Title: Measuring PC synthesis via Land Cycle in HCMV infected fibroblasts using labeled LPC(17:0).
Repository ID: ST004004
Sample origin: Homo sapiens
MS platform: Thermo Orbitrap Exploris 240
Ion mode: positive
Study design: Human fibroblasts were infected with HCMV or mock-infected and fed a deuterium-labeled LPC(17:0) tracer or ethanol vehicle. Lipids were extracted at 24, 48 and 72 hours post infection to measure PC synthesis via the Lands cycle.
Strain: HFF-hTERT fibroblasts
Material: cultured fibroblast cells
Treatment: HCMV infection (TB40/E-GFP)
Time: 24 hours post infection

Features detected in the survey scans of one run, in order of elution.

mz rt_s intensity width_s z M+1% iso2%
931.7190 367 3.3e5 4 1 46 14
425.3626 367 2.9e5 8 1 32 -
790.5955 367 2.4e5 8 1 47 -
579.4022 367 1.8e5 6 1 45 -
749.5516 367 1.5e5 13 - - -
969.7918 367 1.4e5 5 1 41 -
585.4836 367 1.4e5 4 1 32 -
817.5470 367 1.4e5 4 1 59 -
798.5642 367 1.3e5 9 - - -
541.4462 367 1.3e5 4 1 37 -
752.5879 367 1.2e5 3 - - -
786.5643 367 9.0e4 25 1 71 -
632.4648 367 8.0e4 6 - - -
278.2454 367 7.5e4 18 - - -
765.5818 367 7.4e4 9 - - -
953.7054 367 6.9e4 4 1 63 -
795.6270 368 1.2e5 10 - - -
405.2998 368 9.6e4 13 - - -
674.5049 368 9.6e4 6 - - -
901.6411 368 7.5e4 3 - - -
829.4993 368 7.4e4 6 1 80 -
1044.6443 368 7.2e4 5 1 68 -
1167.7353 369 9.1e5 4 1 61 -
719.5699 369 1.9e5 6 1 51 -
1211.7000 369 1.3e5 4 1 59 -
1189.7171 369 5.8e5 4 1 69 -
1022.6624 369 9.4e4 4 1 74 -
350.3418 369 8.3e4 4 - - -
1243.7526 369 7.8e4 4 - - -
371.1013 371 2.6e5 6 1 33 22
747.5140 371 1.1e5 6 1 58 -
812.5451 371 1.0e5 4 - - -
769.4990 371 2.6e5 6 1 46 -
355.0699 371 2.1e5 7 1 28 16
764.5439 371 2.1e5 6 1 43 -
791.4814 371 1.0e5 6 1 53 -
661.5280 371 8.9e4 6 1 47 -
497.3816 371 7.9e4 22 - - -
421.3216 371 6.7e4 13 - - -
774.5645 372 5.0e5 20 1 54 -
887.6932 372 2.7e5 4 1 63 19
779.5961 372 7.4e4 16 - - -
676.4915 372 2.4e5 9 1 51 -
708.5626 372 1.4e5 4 1 46 -
934.6402 372 1.4e5 4 1 65 -
1010.6622 372 7.8e4 4 1 77 -
1244.7844 373 2.5e5 4 1 57 25
750.5646 373 1.4e5 13 1 50 -
1227.7571 374 8.7e5 4 1 60 25
1249.7391 374 7.4e5 4 1 81 36
1293.7479 374 8.3e4 4 1 63 -
1186.7777 374 9.7e4 4 1 66 -
757.4989 374 9.0e4 7 1 48 -
1169.7511 375 6.6e5 4 1 62 28
1191.7330 375 4.7e5 4 1 66 31
441.2976 375 4.3e5 19 1 26 -
1213.7149 375 1.1e5 4 1 73 -
679.5987 375 1.0e5 6 1 46 -
851.2525 375 1.0e5 4 1 84 43
462.4151 375 7.8e4 4 - - -
599.4283 375 6.9e4 4 - - -
838.5595 376 8.1e5 7 1 50 -
520.4360 376 8.0e5 18 1 32 6
843.5152 376 5.2e5 8 1 48 -
821.5330 376 2.1e5 7 1 48 -
226.2529 376 2.0e5 5 1 17 -
801.5835 376 1.8e5 18 - - -
506.4203 376 1.8e5 20 - - -
812.5570 376 1.3e5 8 1 46 -
850.2513 376 1.1e5 4 - - -
508.3690 376 1.0e5 14 - - -
566.4547 376 9.6e4 9 1 41 -
385.2739 376 9.0e4 9 - - -
544.4574 376 7.8e4 14 1 45 -
826.5432 376 6.9e4 4 - - -
503.4138 376 2.4e5 14 - - -
843.6670 376 2.4e5 4 1 52 18
341.2686 376 2.3e5 14 - - -
664.4915 376 2.3e5 8 1 47 -
804.6107 376 2.0e5 18 - - -
865.4973 376 1.7e5 8 1 56 -
549.4877 376 9.4e4 7 1 44 -
831.4986 376 9.4e4 6 1 53 -
736.5486 376 9.2e4 20 1 56 -
425.4101 376 7.1e4 4 - - -
795.5152 377 1.7e5 8 - - -
721.5862 377 9.1e4 5 - - -
1040.6728 377 3.3e5 4 1 60 24
790.5593 377 1.8e5 9 1 50 -
1062.6548 377 1.8e5 4 1 60 -
717.5543 377 1.7e5 7 1 43 -
669.5230 377 8.2e4 7 - - -
502.4103 378 7.5e5 14 - - -
1181.7512 378 4.9e5 4 1 64 28
1203.7334 378 3.4e5 4 1 59 -
803.5223 378 9.3e4 11 1 59 -
566.4181 378 9.1e4 5 - - -
722.5334 378 8.4e4 6 - - -
817.4983 378 8.1e4 13 1 50 -
800.5800 379 3.4e5 18 - - -
721.6454 379 3.0e5 10 1 52 16
268.2999 379 1.6e5 14 - - -
814.5578 379 1.2e5 13 1 48 -
664.5349 379 1.0e5 4 1 48 -
796.5185 379 9.0e4 10 - - -
357.3000 379 7.5e4 3 - - -
805.4973 379 1.4e5 7 1 50 -
325.2737 379 1.4e5 9 1 17 -
805.6143 379 1.0e5 16 1 28 -
716.2295 379 7.8e4 4 1 46 62
773.5307 379 7.5e4 6 1 63 -
743.5224 379 6.9e4 8 - - -
783.5148 380 3.8e5 6 1 43 17
761.5318 380 2.0e5 7 1 49 15
845.5251 380 1.2e5 9 1 47 -
873.4822 380 6.8e4 6 - - -
778.5597 381 3.2e5 6 1 47 14
840.5698 381 1.8e5 11 1 54 -
788.5799 381 1.5e5 13 - - -
1229.7739 381 1.0e5 6 1 61 -
831.5145 381 7.6e4 7 1 65 -
852.5596 381 4.5e5 7 1 50 -
857.5150 381 3.7e5 7 1 48 -
575.5035 381 3.2e5 9 1 41 -
799.6405 381 2.2e5 4 1 52 15
835.5331 381 2.1e5 7 - - -
900.5598 381 1.2e5 6 1 59 -
826.5593 381 1.2e5 6 1 58 -
592.4704 381 1.1e5 8 1 30 -
1251.7546 381 1.1e5 5 1 72 -
871.5339 381 8.3e4 6 1 48 -
905.5150 381 7.5e4 4 1 55 -
697.5255 382 5.2e5 6 1 45 11
888.5594 382 2.5e5 5 1 50 -
879.4969 382 1.3e5 7 1 46 -
765.5124 382 1.0e5 6 - - -
611.5036 382 7.8e4 6 - - -
876.5594 382 3.9e5 5 1 52 -
859.5322 382 1.5e5 5 1 45 -
893.5144 382 1.4e5 6 1 64 23
536.2197 382 1.3e5 4 1 45 -
582.2074 382 1.2e5 4 1 51 -
881.5147 383 2.5e5 5 1 53 -
599.5035 383 1.7e5 5 - - -
1114.6463 383 1.3e5 4 1 52 -
608.4653 383 1.3e5 9 1 41 -
836.5363 383 1.0e5 7 1 36 -
903.4970 383 9.5e4 4 - - -
1125.7972 383 9.1e4 3 1 51 -
1108.6297 383 9.1e4 4 1 62 -
1062.6339 383 7.3e4 3 - - -
854.5652 383 6.7e4 6 - - -
771.5147 384 5.1e5 5 1 37 -
1090.6673 384 2.6e5 4 1 48 22
507.3656 384 2.6e5 14 - - -
749.5301 384 2.3e5 5 1 49 12
1241.7725 384 2.2e5 4 1 63 27
1041.7049 384 1.6e5 4 1 58 -
1072.6574 384 1.5e5 4 1 65 39
1006.6671 384 1.2e5 4 1 63 -
373.3676 384 9.7e4 5 - - -
1068.6861 384 6.6e4 4 - - -
766.5597 384 3.1e5 4 1 50 -
395.3496 384 2.7e5 4 - - -
1263.7550 384 2.5e5 4 1 72 28
1183.7662 384 2.4e5 4 1 65 27
1205.7494 384 1.9e5 4 1 60 42
793.4972 384 1.5e5 4 - - -
816.5743 384 9.5e4 11 - - -
252.2686 384 8.9e4 5 - - -
731.5216 384 7.5e4 7 - - -
395.2259 385 1.3e5 64 - - -
313.2737 385 1.2e5 14 - - -
1003.7765 385 1.1e5 4 1 59 -
927.5791 385 9.7e4 6 - - -
869.5138 385 9.3e4 4 - - -
708.4887 385 7.2e4 3 - - -
793.6110 385 7.0e4 18 - - -
734.5692 385 6.7e4 6 - - -
691.5104 386 2.4e5 13 - - -
212.2373 386 1.5e5 4 - - -
931.5298 386 1.1e5 5 1 62 -
900.6020 386 1.0e5 4 - - -
702.5076 386 5.9e5 10 1 46 -
563.5034 386 4.4e5 6 1 36 9
864.5582 386 1.2e5 3 1 56 -
878.6183 386 1.2e5 4 1 60 -
755.6170 386 1.0e5 4 1 57 -
840.5582 387 4.1e5 5 1 49 15
695.5389 387 2.1e5 11 1 43 -
700.4892 387 1.9e5 7 1 41 -
926.5753 387 1.9e5 6 - - -
634.4809 387 1.5e5 9 - - -
867.4965 387 1.1e5 6 1 80 -
885.5489 388 4.2e5 5 1 54 -
845.5137 388 4.2e5 6 1 58 19
929.5125 388 3.4e5 4 1 51 -
433.3312 388 1.3e5 17 1 32 -
923.4981 388 8.1e4 4 - - -
997.4993 388 7.7e4 4 1 68 -
